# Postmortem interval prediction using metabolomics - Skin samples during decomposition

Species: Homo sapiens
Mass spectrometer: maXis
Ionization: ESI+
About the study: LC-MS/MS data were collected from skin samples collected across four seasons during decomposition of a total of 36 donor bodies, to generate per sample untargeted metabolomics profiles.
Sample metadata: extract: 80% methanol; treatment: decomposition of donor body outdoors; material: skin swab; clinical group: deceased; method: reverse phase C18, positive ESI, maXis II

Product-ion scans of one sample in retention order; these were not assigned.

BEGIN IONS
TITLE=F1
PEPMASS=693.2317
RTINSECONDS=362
83.0500 10
149.0621 11
149.0847 10
163.0692 17
169.1637 9
189.0547 11
239.1488 10
243.1765 10
247.1673 16
275.2054 10
283.1248 13
337.0237 15
337.0540 14
337.1008 100
338.1147 42
353.2085 10
366.1480 9
379.1100 24
446.1498 11
495.2528 10
691.2573 11
691.4732 16
END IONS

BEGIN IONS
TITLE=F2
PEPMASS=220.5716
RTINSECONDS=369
105.0115 16
105.0306 64
106.0297 13
163.0295 7
163.0739 100
164.0602 11
164.0806 5
179.0036 9
189.0466 8
200.9956 9
212.9829 11
215.0105 8
END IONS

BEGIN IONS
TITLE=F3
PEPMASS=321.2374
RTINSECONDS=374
135.1175 83
165.1326 100
168.0347 66
175.1351 59
199.1725 49
227.0514 89
262.1051 49
263.2069 64
273.1467 29
275.2101 59
281.2485 50
303.2195 70
304.1834 53
319.2260 66
319.3031 100
END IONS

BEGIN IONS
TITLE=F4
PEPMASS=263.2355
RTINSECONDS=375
95.0811 13
97.0563 8
105.0340 8
109.0909 9
119.0620 6
121.0068 9
121.1048 9
124.1142 6
161.1095 9
163.1530 25
165.1563 7
166.1650 13
167.8828 3
176.1628 3
179.1741 7
181.1557 6
189.1482 10
191.1617 5
208.1869 9
245.2330 24
246.1966 9
263.2321 100
END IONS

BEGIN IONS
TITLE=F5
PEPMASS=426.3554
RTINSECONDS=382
85.0115 2
85.0297 5
99.0854 2
109.1040 2
133.0994 2
177.1160 2
181.1607 2
184.1435 2
216.1207 2
219.8068 2
238.0797 2
265.2559 2
305.2794 3
311.2161 2
324.3344 7
358.2280 2
367.2080 3
367.2362 3
367.2919 3
408.8486 2
411.3013 2
426.3569 100
END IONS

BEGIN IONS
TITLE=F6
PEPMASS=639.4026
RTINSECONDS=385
121.0627 5
184.0630 7
195.1263 3
243.1152 4
297.2208 5
301.1634 4
305.2458 7
337.1059 7
341.2016 3
341.2638 4
342.1563 4
344.2328 3
353.2177 4
365.1341 5
367.2048 3
370.1780 5
376.1924 4
391.1861 4
397.2423 4
579.0941 4
582.3719 4
639.4065 100
END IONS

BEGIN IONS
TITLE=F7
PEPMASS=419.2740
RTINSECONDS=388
89.0551 2
163.0709 11
164.0801 3
165.0757 1
177.1082 2
197.0058 1
236.1721 1
237.1293 2
239.1493 2
261.1259 1
265.2532 2
297.2849 1
333.1442 1
353.2619 1
357.2249 1
358.2252 2
371.1960 2
373.3316 1
375.1890 2
382.3157 1
401.3462 1
419.2757 100
END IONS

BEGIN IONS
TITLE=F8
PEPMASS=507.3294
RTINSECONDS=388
123.1065 3
134.0905 4
165.1122 5
166.0956 4
171.0656 4
177.1095 8
200.0947 4
246.1378 4
256.1002 4
261.1129 4
289.1650 5
293.2062 4
315.2543 4
319.2103 5
327.1952 5
335.3407 4
363.6726 5
373.2051 4
392.1350 4
504.2885 4
505.4050 5
507.3252 100
END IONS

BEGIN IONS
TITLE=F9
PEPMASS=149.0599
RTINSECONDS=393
105.0357 22
134.9542 4
149.0617 100
END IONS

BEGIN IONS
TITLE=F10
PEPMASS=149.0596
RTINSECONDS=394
83.0357 3
105.0341 100
END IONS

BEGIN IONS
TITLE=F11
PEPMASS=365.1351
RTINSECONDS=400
85.1108 3
89.0624 2
107.0738 3
112.1138 2
127.1532 4
133.0859 4
149.0564 2
151.0997 2
173.1204 2
177.0841 2
177.1133 4
185.1410 2
195.1211 16
222.0887 3
283.1827 3
301.2796 2
305.2456 3
319.3028 2
325.2010 2
363.2410 2
363.3106 12
365.1343 100
END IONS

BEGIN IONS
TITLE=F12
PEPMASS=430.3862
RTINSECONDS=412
76.9022 6
127.1089 5
179.0675 17
180.0733 5
207.0257 5
207.0656 26
225.1796 6
231.1413 5
281.1390 19
299.1574 9
311.2904 83
312.2516 7
312.2992 36
313.2970 6
355.1974 15
357.2224 7
369.3000 11
400.2524 5
411.3635 8
428.2968 15
428.3727 84
430.3826 100
END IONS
